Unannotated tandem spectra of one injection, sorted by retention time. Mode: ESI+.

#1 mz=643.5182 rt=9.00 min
95.0536	3
97.0697	2
109.0712	2
119.0567	3
126.0036	3
133.0744	3
245.2111	4
256.2481	4
262.2381	67
263.2413	15
264.2516	3
280.2494	25
281.2535	6
334.2984	4
500.4792	100
501.4827	39
502.4878	8
518.4899	98
519.4941	36
520.4980	8
625.5070	5

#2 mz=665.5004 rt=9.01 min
85.0680	2
119.9558	2
129.9758	13
147.9883	86
148.9922	3
166.0019	3
184.0511	3
184.8689	5
282.2648	5
297.1941	3
300.2772	13
301.2806	5
495.2617	2
500.4819	4
518.4887	3
520.5004	3
538.5176	46
539.5196	23
540.4732	94
541.4763	35
542.4808	8
558.4830	96
559.4849	40
560.5002	10
622.0383	3
647.4907	2
663.4150	3
665.4985	100

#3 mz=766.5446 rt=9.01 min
184.0519	100
185.0537	5
213.9136	2
265.2375	5
308.2846	2
321.3044	4
322.3050	3
330.2649	3
339.2804	9
361.2671	3
507.1644	4
625.5209	42
626.5258	20
627.5261	5
707.5015	3
729.4017	3

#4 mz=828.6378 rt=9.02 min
104.0766	18
105.0413	1
120.9378	2
124.9746	1
132.0756	10
163.9901	2
184.0520	35
283.0077	1
355.1786	1
362.2694	1
373.1890	2
544.3575	2
566.5486	8
640.5883	2
641.5770	2
647.5271	2
665.4930	3
687.4861	10
688.4931	6
689.5807	1
766.5304	2
768.5668	2
784.5247	2
787.5633	2
825.6556	2
826.6311	11
826.7282	1
828.6379	100

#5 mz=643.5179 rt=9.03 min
81.0356	2
95.0535	2
97.0693	3
109.0718	2
119.0570	3
126.0039	2
133.0746	3
147.0917	2
245.2102	3
256.2499	3
262.2381	68
263.2423	14
264.2521	2
280.2501	26
281.2541	5
334.2990	5
500.4791	100
501.4831	39
502.4877	8
518.4904	100
519.4940	37
520.4983	10
625.5046	5

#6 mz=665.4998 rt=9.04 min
84.9937	3
90.9469	2
129.9757	25
144.0725	2
147.9886	92
262.2358	4
265.2400	2
282.2689	7
283.2488	2
284.7998	2
300.2766	15
301.2769	3
311.2765	2
500.4767	3
520.4987	2
538.5181	53
539.5186	20
540.4739	100
541.4745	36
542.4854	8
558.4855	91
559.4869	32
560.4913	6
561.5025	3
622.0339	5
623.0355	2
647.4967	3
665.5026	78

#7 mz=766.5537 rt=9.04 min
146.9564	3
184.0521	100
185.0554	6
265.2378	4
308.2827	2
321.3025	5
339.2812	6
507.1633	3
625.5193	40
626.5240	19
627.5262	4
707.4965	4
709.5157	3

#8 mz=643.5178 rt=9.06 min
83.0519	3
95.0535	4
109.0715	2
119.0568	4
133.0742	3
245.2095	4
256.2484	4
262.2378	73
263.2412	16
264.2509	3
280.2505	25
281.2525	7
334.2993	5
500.4786	100
501.4821	37
502.4871	9
518.4898	95
519.4927	40
520.4989	10
625.5069	4

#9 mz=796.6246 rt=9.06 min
104.0762	12
132.0748	6
184.0518	100
185.0553	6
796.6230	6

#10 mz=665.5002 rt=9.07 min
95.0519	3
101.9406	3
129.9758	16
147.9885	95
148.9888	5
184.0543	4
262.2383	4
282.2641	9
283.2731	3
284.8005	5
300.2751	10
301.2738	3
496.2650	3
500.4894	3
518.5048	4
520.5084	4
538.5177	44
539.5208	15
540.4139	3
540.4744	89
541.4756	38
542.4927	8
558.4836	99
559.4854	34
560.4896	10
561.5012	8
622.0342	7
665.5007	100

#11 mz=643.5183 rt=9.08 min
81.0367	2
83.0521	2
95.0533	4
97.0695	2
109.0711	3
119.0570	4
126.0037	3
133.0741	3
245.2085	3
256.2489	3
262.2381	70
263.2404	15
264.2529	3
280.2505	27
281.2535	6
334.2992	4
500.4789	95
501.4828	38
502.4904	7
518.4901	100
519.4929	36
520.5002	9
522.5190	2
625.5051	4

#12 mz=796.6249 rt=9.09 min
104.0769	9
132.0750	4
184.0520	100
185.0557	6
796.6245	7

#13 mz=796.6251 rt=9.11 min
104.0764	9
132.0752	4
184.0521	100
185.0560	7
796.6247	7

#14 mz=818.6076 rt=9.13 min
85.0678	6
86.0662	5
121.0727	3
146.9556	26
184.0523	100
185.0514	3
205.9995	3
435.2714	3
613.5508	11
614.5643	4
633.5240	5
634.5282	3
635.5400	22
636.5412	9
637.5407	4
663.4910	4
687.4913	3
757.5232	10
758.5162	5
759.5341	72
760.5383	42
761.5441	18
763.5216	21
764.5229	8
814.6182	4
815.6292	15
816.5924	13
818.6074	63

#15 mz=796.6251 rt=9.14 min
104.0767	6
132.0755	2
184.0522	100
185.0553	6
796.6246	8

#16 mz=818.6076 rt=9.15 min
71.0473	3
85.0679	6
86.0624	8
146.9565	34
184.0527	92
284.8013	3
341.1972	4
361.2655	3
435.2645	4
613.5563	10
614.5671	6
615.5699	4
633.5231	5
635.5399	39
636.5424	18
679.5657	6
757.5135	14
758.5211	7
759.5330	100
760.5357	59
761.5447	21
762.5508	5
763.5161	18
764.5195	9
814.6199	4
815.6281	12
816.5998	15
818.6095	66

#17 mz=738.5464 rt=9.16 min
85.0673	4
86.0624	5
95.0525	7
105.0416	5
145.0778	4
146.9567	8
155.1560	5
163.9859	6
182.0370	7
184.0519	100
185.0567	8
203.1621	4
293.2714	18
361.2646	48
362.2688	10
378.2672	6
432.3204	5
533.4919	4
535.5023	5
555.4770	6
597.5195	5
613.5543	20
614.5557	11
679.4698	29
680.4706	13
681.4826	4
695.5034	6
738.5418	17

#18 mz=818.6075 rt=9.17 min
86.0640	10
146.9562	22
184.0519	66
185.0562	4
362.2703	3
507.2702	3
613.5544	16
614.5555	7
633.5212	4
635.5394	32
636.5440	14
637.5503	5
679.5626	3
687.4797	4
757.5190	11
758.5170	5
759.5311	100
760.5369	56
761.5383	17
762.5513	5
763.5132	21
764.5193	8
815.5240	3
815.6245	9
816.6021	8
816.6283	9
816.7117	3
818.6055	66

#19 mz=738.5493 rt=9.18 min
85.0681	4
86.0613	4
95.0554	6
129.0286	4
146.9574	10
149.1094	4
164.0241	4
182.0371	8
184.0516	100
185.0516	7
203.1561	5
269.2153	4
293.2720	16
294.2759	4
361.2637	47
362.2692	12
376.2871	8
378.2678	4
432.3169	5
434.3316	5
533.4929	6
613.5538	18
614.5571	10
679.4668	21
680.4662	9
681.4835	8
735.5819	4
738.5419	18

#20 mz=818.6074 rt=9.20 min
85.0674	4
86.0634	9
121.0737	2
146.9567	29
184.0524	58
361.2738	3
507.2564	2
552.5045	2
613.5600	17
614.5600	5
615.5640	5
635.5369	34
636.5399	13
637.5519	5
679.5732	4
757.5178	9
758.5112	3
759.5341	100
760.5346	58
761.5399	13
762.5518	4
763.5170	17
764.5195	6
814.6255	3
815.6309	8
816.5402	3
816.5953	10
818.6071	65

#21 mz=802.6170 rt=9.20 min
104.0763	19
132.0752	7
184.0518	15
185.0558	2
800.6082	100
802.6172	17

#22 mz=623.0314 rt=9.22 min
269.9243	4
287.9351	4
289.9293	7
290.9135	4
291.9249	4
331.9426	10
333.9372	5
351.9505	8
353.9458	4
393.9635	23
395.9593	6
413.9703	13
415.9655	14
455.9829	21
457.9791	7
475.9887	21
477.9851	40
540.0027	92
541.0061	12
558.0159	32
623.0323	100

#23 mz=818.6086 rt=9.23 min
85.0689	6
86.0640	6
113.1033	4
146.9564	32
161.1086	3
184.0518	64
203.1618	2
591.4927	3
613.5576	19
614.5599	10
615.5659	2
633.5011	2
635.5386	34
636.5424	14
637.5499	5
757.5128	13
758.5115	5
759.5337	100
760.5366	58
761.5448	14
762.5465	6
763.5140	17
764.5177	8
798.6067	2
814.6281	2
815.6235	11
816.6219	11
818.6091	79

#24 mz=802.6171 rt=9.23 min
104.0761	15
132.0752	9
184.0518	18
185.0551	3
800.6078	100
802.6146	16

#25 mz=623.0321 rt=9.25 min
125.9635	4
269.9222	4
287.9352	4
289.9289	5
331.9423	9
333.9386	4
351.9514	12
352.9354	4
353.9445	5
393.9637	23
413.9691	11
415.9658	13
455.9828	20
457.9812	6
475.9887	22
477.9850	32
540.0037	84
541.0068	11
558.0162	31
559.0173	4
623.0323	100

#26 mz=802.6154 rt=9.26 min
104.0766	17
132.0747	7
184.0520	19
185.0549	3
800.6076	100
802.6149	15

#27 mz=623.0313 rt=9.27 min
125.9637	4
269.9224	4
289.9316	4
331.9443	10
333.9404	4
351.9512	8
353.9463	4
373.9562	5
393.9622	20
395.9586	3
413.9709	12
415.9660	14
455.9820	20
457.9792	5
475.9901	18
477.9845	36
478.9882	5
540.0037	84
541.0087	7
558.0149	28
623.0321	100

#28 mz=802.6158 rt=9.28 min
104.0766	17
132.0750	8
184.0519	18
185.0547	5
800.6078	100
802.6157	17

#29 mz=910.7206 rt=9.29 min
104.0770	14
125.1037	2
132.0751	5
146.9561	2
184.0532	7
207.9782	6
304.0867	1
305.9700	3
445.2635	2
500.3933	2
518.4900	3
572.3203	2
612.5312	2
653.5511	2
683.5126	3
723.5872	2
727.5825	1
744.7058	2
825.5523	2
851.5567	2
852.5583	2
892.6129	3
893.6284	2
907.7421	2
908.6089	2
908.6911	4
908.7777	3
910.7183	100

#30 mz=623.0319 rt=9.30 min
269.9203	4
289.9315	6
291.9272	3
311.9358	3
329.9480	4
331.9422	12
333.9389	4
351.9503	8
373.9567	4
391.9662	3
393.9634	22
413.9695	13
415.9647	13
455.9817	13
457.9776	6
475.9885	22
477.9853	32
540.0045	86
541.0060	10
558.0156	31
623.0314	100

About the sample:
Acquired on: maXis
Study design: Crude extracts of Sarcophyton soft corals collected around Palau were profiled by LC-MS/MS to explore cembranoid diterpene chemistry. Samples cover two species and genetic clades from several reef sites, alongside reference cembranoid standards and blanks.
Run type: blank
Method: C18 reverse phase, ESI positive, maXis
Data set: Sarcophyton coral samples from Palau
Keywords: Sarcophyton, cembrane, cembranoid, terpene, diterpene, Palau
